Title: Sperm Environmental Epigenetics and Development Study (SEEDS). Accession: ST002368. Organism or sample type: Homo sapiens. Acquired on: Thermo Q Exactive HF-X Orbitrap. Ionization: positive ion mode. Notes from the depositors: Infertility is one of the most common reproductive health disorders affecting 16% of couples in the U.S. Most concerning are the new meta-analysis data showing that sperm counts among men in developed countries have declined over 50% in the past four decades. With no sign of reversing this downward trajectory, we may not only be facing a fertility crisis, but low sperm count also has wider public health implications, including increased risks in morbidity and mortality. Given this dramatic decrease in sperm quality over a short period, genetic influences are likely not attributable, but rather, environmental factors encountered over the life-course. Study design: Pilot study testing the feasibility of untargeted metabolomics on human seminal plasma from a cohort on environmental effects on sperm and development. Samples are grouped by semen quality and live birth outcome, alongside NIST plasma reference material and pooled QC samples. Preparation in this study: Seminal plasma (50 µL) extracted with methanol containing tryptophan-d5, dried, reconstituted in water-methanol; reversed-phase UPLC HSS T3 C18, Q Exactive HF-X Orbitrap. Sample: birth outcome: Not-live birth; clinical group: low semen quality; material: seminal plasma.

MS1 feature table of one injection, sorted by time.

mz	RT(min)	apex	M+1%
217.0504	3.23	5.9e6	-
177.0579	3.23	2.0e6	-
437.7147	3.25	1.3e7	45
437.9654	3.25	1.2e7	-
583.2843	3.25	2.9e6	78
511.9070	3.25	2.2e6	58
438.4667	3.28	1.6e6	-
136.0758	3.28	4.9e5	-
167.0228	3.28	4.1e5	-
118.1227	3.30	1.7e7	-
132.9584	3.30	1.7e7	-
134.9965	3.30	1.3e7	-
136.9897	3.30	3.2e6	-
161.0122	3.30	2.5e6	-
139.0731	3.30	2.4e6	-
83.0217	3.30	2.3e6	-
353.1774	3.30	2.2e6	-
470.5679	3.30	2.0e6	-
175.9886	3.30	1.1e6	-
181.0289	3.30	5.1e5	-
144.9923	3.30	3.9e5	-
120.0792	3.33	1.6e7	-
152.0699	3.33	3.9e5	-
116.1071	3.35	4.8e5	-
161.0015	3.35	4.7e5	-
93.0699	3.37	1.4e7	-
109.0649	3.37	1.2e7	-
135.0805	3.37	9.7e6	-
94.0414	3.37	9.5e6	-
119.0731	3.37	9.0e6	-
79.0543	3.37	7.5e6	-
102.0465	3.37	6.7e6	-
105.0700	3.37	6.4e6	-
118.0652	3.37	5.7e6	-
250.0385	3.37	4.2e6	-
150.0631	3.37	4.0e6	-
148.0758	3.37	3.2e6	-
163.0756	3.37	2.8e6	-
103.0528	3.37	2.5e6	-
160.0133	3.37	8.8e5	-
313.0758	3.37	8.6e5	-
115.0390	3.37	5.8e5	-
141.0523	3.39	1.6e6	-
157.0180	3.39	7.4e5	-
81.0335	3.39	4.5e5	-
158.0171	3.41	6.0e5	-
119.9506	3.41	5.3e5	-
163.9767	3.43	1.8e7	-
149.0123	3.43	1.1e7	-
159.0133	3.43	6.1e6	-
153.1275	3.43	4.2e6	-
181.9873	3.43	3.2e6	-
120.0657	3.43	1.3e6	-
174.9915	3.43	9.4e5	-
190.9639	3.43	7.0e5	-
227.9383	3.43	7.0e5	-
153.9924	3.43	6.5e5	-
93.6020	3.43	5.4e5	-
203.0527	3.43	3.8e5	-
213.9590	3.43	3.5e5	-
413.2663	3.43	3.5e5	-
83.0216	3.45	2.5e6	-
204.1232	3.45	1.5e6	-
175.9885	3.45	1.2e6	-
157.0973	3.45	5.4e5	-
177.9562	3.45	3.9e5	-
131.9505	3.45	3.7e5	-
166.0502	3.48	5.7e6	-
169.0473	3.48	3.3e5	-
246.1449	3.50	1.2e7	-
408.6905	3.50	2.5e6	-
192.1020	3.50	7.4e5	-
213.2074	3.50	4.1e5	-
122.0578	3.53	1.4e7	-
155.0316	3.53	6.0e5	-
138.0915	3.53	4.4e5	-
137.9612	3.53	3.6e5	-
113.0346	3.55	1.8e7	-
149.0123	3.55	1.1e7	-
564.9124	3.55	3.6e6	84
423.9358	3.55	2.6e6	-
115.0390	3.55	6.8e5	-
136.0756	3.55	3.9e5	-
221.2231	3.55	3.5e5	-
215.1392	3.58	1.4e6	-
292.1179	3.58	1.0e6	-
245.0955	3.58	8.6e5	-
187.1079	3.58	7.2e5	-
432.4711	3.61	1.3e7	-
576.6270	3.61	2.3e6	-
504.5814	3.61	1.9e6	-
195.1235	3.61	1.3e6	-
187.1443	3.61	1.2e6	-
472.4831	3.61	9.2e5	-
138.0551	3.61	5.7e5	-
339.0679	3.61	4.1e5	-
502.5713	3.63	2.4e6	59
377.1799	3.63	2.3e6	-
233.1516	3.63	2.3e6	-
377.4308	3.63	1.4e6	-
